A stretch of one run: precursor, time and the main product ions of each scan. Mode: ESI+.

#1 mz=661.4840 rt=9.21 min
```text
79.0523 | 15
97.0474 | 14
126.8535 | 14
168.0656 | 14
247.2411 | 12
249.1922 | 14
253.8738 | 14
264.2702 | 42
282.2770 | 12
295.2029 | 10
339.2809 | 11
358.2452 | 11
406.3419 | 11
435.7336 | 12
439.2078 | 10
440.2014 | 13
448.2749 | 11
495.2614 | 23
495.3101 | 12
496.2718 | 13
502.4996 | 27
520.5003 | 26
521.5087 | 21
551.3287 | 11
622.9908 | 12
659.4455 | 14
659.5578 | 13
661.4827 | 100
```

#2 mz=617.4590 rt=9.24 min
```text
169.1033 | 8
193.0824 | 9
208.0047 | 10
238.1925 | 8
243.2907 | 8
254.9901 | 11
284.2946 | 8
333.1650 | 8
334.9853 | 9
342.3159 | 8
353.1917 | 12
362.2712 | 7
372.9424 | 8
376.0313 | 10
379.2259 | 8
393.9649 | 7
411.3924 | 10
483.3503 | 11
488.7582 | 8
496.2842 | 7
519.2525 | 10
531.3314 | 31
540.0082 | 9
559.5163 | 11
563.5107 | 7
588.2719 | 9
615.5927 | 15
617.4590 | 100
```

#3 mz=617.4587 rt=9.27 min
```text
87.0433 | 11
147.0796 | 12
154.9694 | 11
161.9884 | 11
184.0695 | 9
198.9181 | 9
203.1231 | 13
207.9937 | 12
210.9772 | 9
213.1192 | 9
213.1453 | 8
247.0475 | 9
264.2670 | 9
280.2935 | 8
290.9358 | 9
294.2169 | 9
338.3993 | 15
342.2020 | 10
364.3058 | 10
369.3733 | 9
387.2265 | 11
393.9561 | 9
476.0081 | 9
478.0029 | 10
531.3255 | 11
558.0081 | 10
615.5790 | 19
617.4585 | 100
```

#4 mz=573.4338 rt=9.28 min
```text
117.0905 | 10
120.9637 | 8
148.1059 | 10
162.0743 | 8
207.1001 | 7
242.8475 | 7
257.1974 | 10
266.2857 | 8
285.1364 | 7
286.2822 | 8
287.3089 | 8
302.0076 | 9
319.2322 | 8
337.1571 | 11
355.2418 | 8
368.2775 | 7
385.2184 | 8
389.2082 | 7
404.2291 | 7
411.3904 | 6
425.3481 | 8
469.2512 | 7
504.3183 | 8
531.3373 | 14
532.3613 | 8
557.5712 | 6
570.3308 | 7
573.4357 | 100
```

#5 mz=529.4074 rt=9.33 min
```text
95.0855 | 13
119.0864 | 15
195.1040 | 11
212.1915 | 10
217.9137 | 13
228.1249 | 9
242.2809 | 6
244.8403 | 7
271.1637 | 11
283.2564 | 14
288.0945 | 9
288.2362 | 16
299.1678 | 9
320.1918 | 7
337.2592 | 17
341.3603 | 9
371.2360 | 6
408.3560 | 15
423.4725 | 6
433.3552 | 7
447.2571 | 11
458.4882 | 13
477.6942 | 11
488.3933 | 9
526.2878 | 8
529.4047 | 100
```

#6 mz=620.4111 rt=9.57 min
```text
87.0443 | 32
97.1043 | 29
108.0817 | 33
133.0842 | 33
141.1616 | 33
144.0760 | 39
166.0926 | 37
175.1377 | 30
176.1309 | 48
177.1120 | 30
188.0989 | 32
210.1147 | 40
252.2643 | 68
264.2678 | 98
268.3006 | 38
276.1522 | 38
434.8255 | 32
447.2571 | 28
477.9983 | 30
550.2542 | 28
587.5343 | 33
604.5972 | 56
606.6080 | 58
610.4230 | 29
614.3298 | 29
618.3557 | 47
618.4348 | 54
620.4055 | 100
```

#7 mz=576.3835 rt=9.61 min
```text
89.0231 | 12
89.0625 | 14
101.0594 | 11
115.0772 | 11
122.0680 | 11
133.0828 | 18
144.0766 | 14
158.1304 | 11
166.0938 | 12
177.1098 | 34
188.1047 | 15
199.0890 | 12
210.1157 | 16
232.1284 | 24
249.1325 | 12
263.1645 | 11
276.1552 | 15
350.2276 | 13
377.2209 | 24
385.3664 | 11
434.2574 | 12
499.3572 | 15
515.3299 | 31
537.3090 | 55
538.3149 | 17
539.3090 | 17
574.5189 | 39
576.3861 | 100
```

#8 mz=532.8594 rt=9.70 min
```text
83.9674 | 30
133.0850 | 22
145.0831 | 23
177.1137 | 23
178.1177 | 24
188.0989 | 21
195.0680 | 25
209.1535 | 21
210.1150 | 31
232.1319 | 28
249.2112 | 24
254.1338 | 24
255.1520 | 21
264.2666 | 21
282.2793 | 30
283.8926 | 25
299.3020 | 25
373.3533 | 25
383.2314 | 21
388.3186 | 21
418.2488 | 22
466.2720 | 21
481.2592 | 24
493.4630 | 22
505.5200 | 22
531.2430 | 28
531.3206 | 35
532.8542 | 100
```

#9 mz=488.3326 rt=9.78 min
```text
89.0617 | 9
117.0862 | 8
133.0853 | 17
140.1432 | 10
144.0750 | 11
155.1848 | 8
166.0924 | 9
177.1110 | 8
210.1119 | 9
290.9459 | 7
354.2946 | 10
361.1295 | 8
361.1926 | 66
361.3109 | 9
362.1979 | 28
417.2047 | 9
417.2555 | 100
418.2567 | 20
419.2210 | 8
419.2739 | 12
435.2278 | 8
441.3202 | 9
473.3169 | 75
473.3972 | 11
474.3229 | 29
474.3938 | 8
475.3327 | 7
488.3355 | 50
```

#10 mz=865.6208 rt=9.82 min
```text
98.1038 | 5
117.0947 | 4
133.0829 | 6
175.0956 | 5
201.1700 | 5
222.9900 | 6
239.1505 | 6
297.3036 | 5
341.3344 | 6
393.2197 | 5
393.2894 | 5
451.3779 | 7
489.4921 | 5
539.3093 | 4
579.5822 | 6
591.3661 | 6
593.3593 | 5
605.5606 | 7
644.5637 | 5
645.4117 | 5
668.1212 | 5
725.5516 | 8
806.6951 | 5
850.4525 | 5
861.6697 | 6
863.5765 | 5
863.6730 | 5
865.6203 | 100
```

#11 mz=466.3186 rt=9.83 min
```text
71.9011 | 25
80.9476 | 22
127.1067 | 23
128.1509 | 20
133.0875 | 20
144.0767 | 19
177.1138 | 20
188.0634 | 26
188.1124 | 23
239.1536 | 23
240.0120 | 21
254.1399 | 23
256.1944 | 31
260.1421 | 23
268.2973 | 21
279.0799 | 21
283.8187 | 27
393.2894 | 20
405.2751 | 21
422.6711 | 20
426.2981 | 100
427.3065 | 89
429.2928 | 21
429.4370 | 22
430.2427 | 30
451.5215 | 25
463.2897 | 22
466.3198 | 59
```

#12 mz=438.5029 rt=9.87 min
```text
109.0988 | 7
185.2093 | 5
186.2225 | 8
200.2014 | 7
201.1955 | 5
214.2146 | 8
214.2642 | 5
221.1062 | 5
229.0988 | 6
231.0012 | 6
231.1674 | 5
235.1558 | 8
242.2872 | 8
254.1147 | 9
269.2490 | 6
275.1028 | 7
295.3260 | 5
325.9407 | 7
337.2411 | 7
349.1760 | 9
368.0106 | 7
392.7458 | 6
394.3113 | 6
396.6594 | 7
436.3565 | 8
436.5101 | 6
436.9380 | 7
438.5031 | 100
```

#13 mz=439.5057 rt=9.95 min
```text
84.0895 | 19
86.0937 | 18
136.0089 | 14
151.1501 | 17
156.1718 | 13
163.1533 | 16
166.1281 | 20
185.1741 | 17
186.2224 | 15
194.1915 | 14
214.2135 | 22
215.0999 | 12
219.1390 | 12
223.1770 | 16
228.2390 | 15
238.0237 | 20
265.2810 | 13
270.3035 | 11
281.1693 | 11
340.8352 | 18
373.8333 | 13
382.2020 | 14
386.3545 | 11
423.3947 | 13
435.2068 | 11
437.1913 | 12
437.2270 | 20
439.5073 | 100
```

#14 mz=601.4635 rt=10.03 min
```text
134.0914 | 3
148.1106 | 2
157.0399 | 2
175.0299 | 3
177.1291 | 2
179.0739 | 2
193.1954 | 3
230.1377 | 3
248.2390 | 2
250.2538 | 2
259.1073 | 2
265.0639 | 3
266.1006 | 2
269.2552 | 3
285.7843 | 2
308.2958 | 4
327.1796 | 2
371.2280 | 2
396.3225 | 3
397.9586 | 2
431.2605 | 2
432.2731 | 2
447.2819 | 2
467.2419 | 3
499.9525 | 2
599.4823 | 3
599.5292 | 2
601.4631 | 100
```

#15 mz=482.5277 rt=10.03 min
```text
63.0238 | 18
85.0271 | 12
85.1041 | 11
102.0911 | 13
111.1157 | 13
117.0925 | 16
132.0999 | 15
185.9158 | 18
226.2474 | 13
228.2298 | 28
230.2493 | 13
242.2776 | 15
251.1350 | 13
254.2887 | 17
256.2592 | 15
258.2745 | 21
286.3113 | 36
295.1480 | 12
367.4055 | 12
383.2853 | 12
393.2773 | 12
411.3013 | 12
439.2049 | 12
447.4879 | 12
464.5202 | 26
465.5205 | 22
480.5247 | 23
482.5291 | 100
```

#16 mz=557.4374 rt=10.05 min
```text
91.0545 | 3
115.0920 | 2
133.1010 | 3
142.9478 | 3
163.0752 | 2
184.9899 | 2
213.0927 | 2
242.2836 | 2
248.9785 | 2
303.8407 | 2
322.3790 | 2
369.0937 | 2
389.2350 | 3
404.3803 | 3
407.1672 | 2
445.3582 | 2
446.2270 | 2
464.0674 | 3
465.5116 | 2
500.3568 | 2
513.3481 | 2
514.3574 | 3
515.3087 | 2
515.3994 | 3
517.4141 | 2
518.1966 | 2
555.8162 | 2
557.4372 | 100
```

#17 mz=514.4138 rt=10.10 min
```text
86.1047 | 9
190.1079 | 9
195.0011 | 7
195.0233 | 7
244.2184 | 7
264.1166 | 7
267.2530 | 7
283.2615 | 18
284.3178 | 7
302.9581 | 7
317.1611 | 9
323.2865 | 7
355.8037 | 7
369.8047 | 7
393.3050 | 7
395.1481 | 7
397.3663 | 7
401.2130 | 7
407.1154 | 9
408.7937 | 7
437.3531 | 7
469.3049 | 7
474.3370 | 7
475.6757 | 8
489.7118 | 7
490.5831 | 7
511.4117 | 8
514.4127 | 100
```

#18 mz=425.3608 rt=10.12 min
```text
86.0955 | 10
112.0397 | 12
122.0944 | 12
123.1113 | 10
149.0484 | 11
174.2155 | 7
250.0214 | 11
282.2771 | 14
301.1894 | 7
305.1212 | 9
308.3310 | 10
309.3336 | 11
342.8383 | 12
365.1446 | 11
381.2414 | 5
423.1781 | 9
423.2926 | 6
425.3572 | 100
```

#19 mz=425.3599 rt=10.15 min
```text
132.0803 | 9
133.0874 | 8
137.1029 | 15
141.0860 | 4
144.0743 | 6
156.1370 | 6
165.0870 | 8
169.0489 | 10
176.0596 | 11
184.0748 | 10
213.1626 | 8
243.0953 | 5
280.2600 | 9
285.1866 | 11
295.2029 | 10
297.2008 | 5
338.3442 | 6
353.1877 | 11
361.9683 | 6
366.2659 | 9
371.1478 | 9
381.1753 | 5
419.1352 | 7
423.3579 | 7
423.4519 | 5
425.3599 | 100
```

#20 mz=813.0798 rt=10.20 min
```text
88.0487 | 9
117.0910 | 19
132.1056 | 7
156.0949 | 8
157.1234 | 7
175.1329 | 9
184.0731 | 100
186.1217 | 19
197.1139 | 8
215.1437 | 20
233.1770 | 11
234.1753 | 15
242.2810 | 8
244.1611 | 17
245.1733 | 9
258.1614 | 7
261.1648 | 8
273.1861 | 14
291.2127 | 10
302.2025 | 14
302.7059 | 7
445.2878 | 7
503.3190 | 8
661.4587 | 8
809.5873 | 26
810.6012 | 12
811.4974 | 7
813.0767 | 7
```

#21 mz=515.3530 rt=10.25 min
```text
91.0527 | 14
145.1021 | 15
187.0125 | 9
212.9449 | 14
213.0668 | 11
231.1703 | 9
242.2808 | 12
243.7807 | 9
256.2625 | 12
267.7960 | 11
283.2596 | 12
295.1038 | 13
298.8788 | 11
307.1034 | 10
308.1179 | 10
318.7975 | 13
326.9604 | 9
381.7911 | 13
397.3562 | 11
399.0976 | 13
427.2646 | 16
431.2760 | 11
437.3698 | 12
459.3992 | 12
512.4275 | 11
512.5095 | 10
513.4161 | 21
515.3572 | 100
```

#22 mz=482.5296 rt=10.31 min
```text
50.0026 | 18
97.0691 | 16
114.9494 | 15
133.1083 | 17
142.1270 | 14
229.2374 | 18
230.2560 | 15
241.2673 | 19
254.2819 | 34
255.2888 | 23
256.2615 | 16
258.2758 | 15
268.3009 | 20
275.2085 | 16
284.2680 | 16
295.0598 | 16
315.1576 | 21
324.3637 | 16
326.2999 | 26
337.3216 | 14
369.3505 | 13
406.9597 | 14
437.1544 | 16
441.3138 | 13
464.5209 | 25
480.2047 | 13
480.5512 | 24
482.5279 | 100
```

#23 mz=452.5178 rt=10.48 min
```text
50.0390 | 8
85.1003 | 11
87.0424 | 12
102.0931 | 8
179.8541 | 9
184.8873 | 10
199.1759 | 12
210.1519 | 10
222.1210 | 10
230.2342 | 8
242.2559 | 14
254.2818 | 13
256.2642 | 8
257.2516 | 9
270.2841 | 9
282.2701 | 11
283.2595 | 10
314.3141 | 9
336.7954 | 8
408.3268 | 13
408.4641 | 11
422.1274 | 9
437.4876 | 13
439.0508 | 8
439.5382 | 8
450.2159 | 10
450.3983 | 8
452.5154 | 100
```

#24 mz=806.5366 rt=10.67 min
```text
87.0437 | 23
89.0514 | 12
113.0563 | 15
115.0731 | 14
117.0906 | 13
152.0829 | 15
159.1450 | 12
184.0721 | 100
185.0804 | 13
203.1261 | 15
261.1694 | 13
326.2712 | 14
407.3528 | 12
429.2851 | 14
469.3334 | 18
515.3195 | 13
575.3602 | 13
605.5614 | 13
623.5276 | 16
669.6026 | 11
682.0202 | 12
689.4483 | 12
738.5416 | 35
738.5748 | 32
739.5544 | 16
751.5523 | 18
761.5415 | 23
804.5974 | 12
```

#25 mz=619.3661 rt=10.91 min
```text
165.0870 | 12
193.1238 | 11
216.9259 | 13
221.1386 | 11
256.2708 | 16
264.2650 | 11
280.2634 | 12
283.2642 | 17
314.0431 | 12
329.3119 | 12
367.2634 | 14
386.1904 | 13
437.6819 | 19
447.3831 | 11
467.3325 | 13
477.9721 | 12
503.3901 | 12
527.4285 | 14
536.5891 | 11
536.9161 | 13
552.2844 | 15
560.5227 | 11
599.5297 | 13
604.6012 | 12
604.6405 | 17
616.5702 | 12
617.5106 | 17
619.3658 | 100
```

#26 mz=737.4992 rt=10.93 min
```text
80.9691 | 11
88.9989 | 13
120.9702 | 12
124.9954 | 11
126.0287 | 9
145.9991 | 12
164.0090 | 9
184.0736 | 100
186.0813 | 12
193.0878 | 12
242.2963 | 13
250.8644 | 9
313.2826 | 13
452.4787 | 17
453.4880 | 9
485.3010 | 11
583.2969 | 10
595.4869 | 12
615.5067 | 17
616.4835 | 12
623.3809 | 12
639.3609 | 10
673.5683 | 11
679.4472 | 9
733.4995 | 11
733.5410 | 11
734.6396 | 10
735.4470 | 42
```

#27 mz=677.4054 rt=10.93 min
```text
109.1008 | 10
135.0000 | 16
138.9948 | 11
172.0576 | 14
192.1443 | 12
215.1436 | 16
256.8184 | 13
264.2653 | 13
292.3043 | 11
310.3096 | 10
474.9868 | 11
495.2592 | 12
511.2881 | 13
551.3391 | 23
552.3310 | 11
561.2665 | 14
574.5253 | 11
605.4041 | 13
607.3938 | 12
608.4059 | 12
620.5373 | 12
623.3680 | 12
630.6151 | 14
631.4132 | 17
674.5695 | 15
674.6573 | 12
675.6516 | 17
677.4092 | 100
```

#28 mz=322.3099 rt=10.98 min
```text
97.0043 | 7
97.0532 | 14
110.0601 | 9
120.0820 | 6
138.0962 | 7
146.0927 | 6
147.1036 | 4
152.1023 | 7
180.1422 | 6
181.1013 | 11
181.1361 | 8
181.1708 | 4
200.0550 | 6
201.0459 | 7
208.1655 | 9
237.1993 | 8
263.1097 | 6
281.1459 | 10
282.3170 | 9
288.1146 | 5
293.1606 | 8
320.2094 | 7
322.3093 | 100
```

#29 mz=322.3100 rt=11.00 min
```text
97.0497 | 6
110.0625 | 6
112.0818 | 8
114.1431 | 7
124.0749 | 15
125.8571 | 3
136.1064 | 6
138.1198 | 3
152.1049 | 10
166.1232 | 6
184.9012 | 5
222.1865 | 6
235.1438 | 5
237.0925 | 5
306.1988 | 6
320.2775 | 5
320.3024 | 4
322.3108 | 100
```

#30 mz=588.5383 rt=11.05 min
```text
140.0514 | 23
145.1118 | 17
158.9615 | 23
161.0939 | 18
175.9805 | 20
177.1269 | 24
260.9283 | 16
261.2206 | 16
265.2746 | 18
279.2361 | 17
291.2273 | 19
298.9959 | 17
312.2703 | 25
335.2836 | 16
383.1534 | 17
389.9184 | 16
418.2568 | 19
420.2309 | 16
477.3206 | 16
489.4263 | 17
510.2371 | 18
532.4852 | 17
536.8794 | 19
543.3486 | 20
545.3445 | 19
574.5875 | 17
585.5509 | 16
588.5404 | 100
```

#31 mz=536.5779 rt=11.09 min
```text
96.0825 | 11
102.0913 | 9
187.1786 | 10
241.0728 | 8
254.2416 | 8
254.2847 | 8
255.2823 | 14
256.2636 | 10
264.2675 | 8
269.3013 | 8
270.3155 | 20
281.2950 | 29
282.2785 | 92
283.2817 | 29
284.2950 | 18
299.3055 | 34
311.2997 | 10
317.2040 | 8
336.8121 | 9
384.7155 | 10
449.5515 | 10
451.9951 | 8
488.2047 | 8
492.5445 | 16
533.5540 | 9
534.3311 | 8
534.5692 | 10
536.5773 | 100
```

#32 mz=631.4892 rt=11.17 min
```text
82.9541 | 7
150.9792 | 9
211.2102 | 11
225.8788 | 8
226.9556 | 6
265.2747 | 8
270.1664 | 11
277.2169 | 8
313.2758 | 7
317.2252 | 10
332.3346 | 8
362.3015 | 9
390.2622 | 6
420.2310 | 6
438.3436 | 6
535.4802 | 7
543.4537 | 8
544.0563 | 9
571.4946 | 8
586.4172 | 8
613.5754 | 8
621.0875 | 8
628.4609 | 9
629.4721 | 100
629.5652 | 8
629.6653 | 8
629.9368 | 8
631.4833 | 22
```

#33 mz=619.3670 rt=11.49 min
```text
85.0620 | 13
132.1032 | 13
149.1018 | 15
198.8535 | 13
223.0998 | 14
230.1499 | 13
251.0470 | 13
264.2641 | 27
338.3479 | 14
351.7397 | 18
360.2760 | 14
362.1839 | 13
393.9637 | 13
417.2450 | 13
419.3876 | 14
448.3086 | 16
473.3766 | 16
489.9451 | 15
539.9992 | 24
544.5336 | 16
560.4003 | 15
562.4349 | 15
573.3569 | 22
607.3620 | 14
616.5514 | 13
616.5925 | 21
617.5549 | 13
619.3588 | 100
```

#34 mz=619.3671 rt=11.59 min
```text
117.0950 | 17
158.9643 | 15
187.7722 | 14
194.9516 | 14
198.1495 | 18
203.1460 | 12
252.2692 | 17
256.9176 | 17
263.2360 | 16
292.2226 | 15
309.2082 | 18
393.9685 | 12
400.3464 | 19
455.9938 | 15
477.9872 | 16
511.4869 | 12
513.2642 | 13
523.6016 | 12
536.4888 | 17
540.0151 | 12
541.0012 | 17
546.3731 | 13
573.3536 | 14
604.6180 | 14
616.5789 | 24
617.3240 | 12
617.3586 | 12
619.3643 | 100
```

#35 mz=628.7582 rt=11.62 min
```text
157.1026 | 100
175.1310 | 90
175.1616 | 45
192.1750 | 67
215.1411 | 55
223.0587 | 41
235.1530 | 51
291.2108 | 53
295.8424 | 36
323.3015 | 39
341.3607 | 44
346.2555 | 37
351.7217 | 50
355.0849 | 44
369.2781 | 49
384.8367 | 44
389.2401 | 59
395.0107 | 47
454.3398 | 60
503.3240 | 50
516.8823 | 50
525.3542 | 51
575.4224 | 43
575.4960 | 50
576.4966 | 42
624.6303 | 44
626.4554 | 45
626.6234 | 54
```

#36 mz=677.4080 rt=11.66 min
```text
109.1008 | 22
118.0907 | 14
120.0842 | 17
148.0092 | 14
163.1085 | 14
189.0762 | 25
207.1716 | 15
264.2688 | 23
284.3046 | 14
309.1833 | 19
315.1185 | 13
317.1685 | 16
336.1614 | 20
365.3080 | 15
410.0771 | 16
445.2793 | 17
476.4915 | 25
484.2990 | 15
533.3892 | 18
565.3004 | 20
631.3823 | 19
633.7091 | 12
637.5982 | 14
660.0228 | 14
673.6151 | 16
675.3393 | 13
675.3806 | 13
677.4089 | 100
```

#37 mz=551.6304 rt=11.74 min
```text
95.0818 | 23
134.1006 | 36
135.1131 | 28
188.8902 | 28
234.8143 | 25
243.9358 | 24
254.2808 | 25
266.2790 | 23
267.1165 | 20
268.2935 | 26
270.2478 | 63
270.3262 | 22
272.2481 | 36
280.8825 | 22
282.3087 | 55
284.2885 | 22
286.3122 | 22
296.2967 | 25
298.3223 | 20
309.0677 | 25
316.3191 | 24
327.1610 | 29
402.3282 | 23
435.4678 | 21
491.2878 | 24
493.5566 | 25
549.6338 | 21
551.6323 | 100
```

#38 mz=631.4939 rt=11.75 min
```text
87.0463 | 15
212.2554 | 12
226.8748 | 11
293.2155 | 15
313.2735 | 11
319.2250 | 16
321.2494 | 10
376.2543 | 10
418.2465 | 24
419.2568 | 11
429.8042 | 11
448.4144 | 10
474.3119 | 100
474.5240 | 10
475.3164 | 52
476.3531 | 10
530.3751 | 83
530.5471 | 10
531.3785 | 36
532.3840 | 18
586.4401 | 90
586.4918 | 12
587.4445 | 41
588.4248 | 10
629.0844 | 15
629.1691 | 12
629.5231 | 13
631.4907 | 94
```

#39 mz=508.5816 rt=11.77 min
```text
97.1025 | 13
105.9821 | 9
109.1010 | 14
125.1313 | 11
147.1111 | 10
168.1742 | 9
176.0863 | 10
212.2006 | 10
216.9263 | 10
238.2481 | 11
240.2713 | 10
250.2482 | 12
251.0853 | 10
254.2850 | 18
254.3116 | 10
256.2592 | 9
259.2873 | 11
270.2909 | 9
274.1380 | 11
283.2635 | 28
333.1437 | 12
349.3214 | 10
447.2992 | 17
448.3043 | 15
451.5055 | 10
482.3245 | 9
492.5464 | 14
508.5819 | 100
```

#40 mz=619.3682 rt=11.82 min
```text
195.1238 | 14
203.1262 | 14
239.1203 | 14
241.1101 | 15
242.2845 | 12
255.2318 | 19
256.1599 | 13
265.2686 | 13
283.2971 | 12
287.9432 | 17
295.2274 | 15
362.9114 | 13
475.3350 | 15
482.2852 | 13
493.9893 | 17
516.5616 | 16
521.2361 | 13
527.4158 | 14
540.0053 | 38
558.1920 | 15
559.5312 | 14
577.3746 | 13
580.9912 | 13
616.5624 | 14
617.3940 | 13
617.5366 | 14
617.6488 | 13
619.3674 | 100
```

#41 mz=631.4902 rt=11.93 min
```text
109.1009 | 9
240.1477 | 8
279.2396 | 11
281.2462 | 7
313.2758 | 8
314.2802 | 8
319.2248 | 30
320.2169 | 10
365.3347 | 11
375.2499 | 8
400.7716 | 12
420.0884 | 8
490.8039 | 9
530.3658 | 11
531.3759 | 12
532.4808 | 7
547.3859 | 9
563.2985 | 8
576.5095 | 8
585.5896 | 8
586.4028 | 10
612.4533 | 8
616.5975 | 7
627.5992 | 7
628.4261 | 9
629.4780 | 7
629.5666 | 18
631.4906 | 100
```

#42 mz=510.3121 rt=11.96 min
```text
132.0789 | 20
133.0883 | 10
136.0355 | 8
162.9995 | 13
193.0494 | 7
196.1106 | 7
226.9497 | 7
238.2724 | 7
248.1635 | 24
254.2892 | 7
256.2634 | 15
267.2665 | 7
268.3016 | 11
274.2069 | 10
282.3108 | 10
283.1744 | 10
286.3127 | 8
300.2900 | 7
336.8107 | 9
400.8753 | 7
409.8239 | 7
467.1784 | 7
469.3814 | 8
470.3758 | 9
476.5700 | 8
492.6555 | 7
508.5836 | 91
510.3106 | 100
```

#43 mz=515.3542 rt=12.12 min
```text
280.8663 | 10
281.3163 | 13
283.2643 | 9
284.2787 | 15
285.8117 | 9
310.9371 | 9
331.0062 | 13
333.9348 | 7
364.1808 | 11
393.8695 | 16
411.2667 | 12
412.2984 | 9
457.3188 | 12
459.3360 | 8
461.2209 | 13
469.3290 | 13
470.3157 | 7
471.3293 | 13
471.7739 | 11
511.1583 | 9
512.4940 | 11
512.5570 | 8
513.3403 | 9
513.4169 | 15
513.4473 | 9
513.4932 | 22
513.5044 | 19
515.3566 | 100
```

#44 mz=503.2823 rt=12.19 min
```text
90.9750 | 12
109.0261 | 15
162.0516 | 16
175.1508 | 10
184.8987 | 9
216.9318 | 11
252.8677 | 10
253.9182 | 11
276.2579 | 14
287.9967 | 11
299.3053 | 9
314.2123 | 12
324.1272 | 12
345.2016 | 9
347.1248 | 13
353.2364 | 9
371.2130 | 13
399.2380 | 11
401.3208 | 12
412.2803 | 9
415.2134 | 10
457.2655 | 28
459.3484 | 16
464.3765 | 11
477.5204 | 9
500.5177 | 10
501.5321 | 14
503.2786 | 100
```

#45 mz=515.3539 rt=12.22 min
```text
135.0024 | 11
149.0922 | 12
180.8875 | 10
191.1868 | 13
194.9625 | 10
212.1077 | 10
226.9496 | 12
236.1415 | 11
256.2645 | 35
274.2759 | 15
283.2612 | 15
297.2113 | 11
311.2911 | 11
318.9873 | 10
325.9084 | 10
349.2021 | 12
425.2377 | 10
428.2682 | 12
469.0447 | 17
469.3122 | 13
475.4075 | 13
494.5720 | 10
512.2419 | 11
512.5197 | 12
513.3357 | 13
513.4105 | 11
513.4618 | 14
515.3555 | 100
```

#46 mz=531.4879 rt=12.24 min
```text
95.0856 | 12
127.0978 | 14
134.9997 | 11
151.1136 | 10
176.1521 | 11
216.9232 | 12
226.9497 | 16
228.2062 | 12
237.2180 | 7
257.1310 | 8
268.2943 | 10
270.3038 | 7
273.1545 | 10
278.8678 | 11
285.3280 | 10
297.9178 | 8
303.1281 | 8
371.1559 | 9
371.2516 | 10
399.2531 | 7
411.3787 | 9
414.1289 | 10
472.3311 | 10
494.8109 | 13
507.5828 | 8
528.4064 | 8
529.9383 | 10
531.4835 | 100
```

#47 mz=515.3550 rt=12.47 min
```text
82.9432 | 16
136.0482 | 15
154.9297 | 15
162.9942 | 12
176.0701 | 14
177.1082 | 17
190.0778 | 12
204.9885 | 18
230.2645 | 13
245.0704 | 12
248.8001 | 13
249.0133 | 19
256.2652 | 26
274.2756 | 13
276.2776 | 14
284.2977 | 14
344.1423 | 13
354.8108 | 13
385.1675 | 12
408.7898 | 13
411.2742 | 14
469.3108 | 19
490.2135 | 14
494.5450 | 13
498.1898 | 15
512.5007 | 35
512.5383 | 18
515.3527 | 100
```

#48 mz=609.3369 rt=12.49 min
```text
149.0435 | 35
149.0677 | 20
167.0594 | 14
214.9511 | 13
221.0841 | 37
222.0884 | 14
238.8062 | 16
239.1026 | 13
252.2704 | 16
264.2714 | 21
265.2679 | 14
266.9919 | 25
269.3107 | 15
281.0560 | 22
282.2902 | 13
285.0092 | 58
299.0642 | 22
299.3119 | 13
355.0677 | 100
356.0734 | 24
357.0590 | 23
401.9897 | 14
413.2831 | 15
415.0392 | 17
419.0039 | 21
465.3918 | 13
466.5375 | 13
609.3408 | 27
```

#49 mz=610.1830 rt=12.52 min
```text
97.1101 | 15
133.0852 | 13
145.0830 | 15
149.0440 | 22
221.0830 | 32
223.0746 | 14
226.9585 | 14
239.0910 | 26
240.0946 | 18
267.9939 | 13
281.0502 | 15
283.2515 | 19
285.0129 | 20
285.2975 | 18
286.0134 | 20
299.0628 | 27
300.0665 | 19
301.0582 | 14
355.0681 | 100
356.0745 | 41
357.8804 | 14
371.1019 | 18
373.0901 | 14
375.0989 | 15
400.9768 | 13
415.0288 | 18
418.9931 | 22
523.2823 | 15
```

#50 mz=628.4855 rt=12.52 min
```text
158.9590 | 10
166.9285 | 11
208.8947 | 12
218.9184 | 9
264.2654 | 9
270.2448 | 9
281.0760 | 9
308.9665 | 11
309.8441 | 10
488.1868 | 14
493.5882 | 11
511.1983 | 11
511.4006 | 10
520.5757 | 9
521.5922 | 14
542.4901 | 10
559.7982 | 10
560.5008 | 100
560.6075 | 10
561.5018 | 70
562.5039 | 27
564.5963 | 9
565.4042 | 12
584.4407 | 10
621.3795 | 10
625.3102 | 9
625.5935 | 9
625.6426 | 10
```

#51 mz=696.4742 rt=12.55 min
```text
87.0444 | 7
200.1199 | 8
215.1626 | 9
220.1643 | 6
250.2541 | 6
251.1984 | 9
303.2975 | 7
349.1760 | 7
366.2471 | 8
394.2402 | 6
411.3946 | 9
473.2731 | 7
511.0143 | 6
559.9301 | 11
560.5009 | 100
561.5042 | 35
562.5102 | 14
583.0812 | 8
622.9019 | 10
629.5277 | 6
632.5738 | 6
638.4820 | 7
639.4920 | 11
675.4427 | 10
693.4521 | 13
693.5983 | 8
694.4309 | 7
694.6248 | 15
```

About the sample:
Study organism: Homo sapiens
Acquired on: maXis
Preparation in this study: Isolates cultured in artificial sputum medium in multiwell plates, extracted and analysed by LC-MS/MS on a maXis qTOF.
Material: culture
Medium: artificial sputum medium
Dataset: CF Strains ASM Media
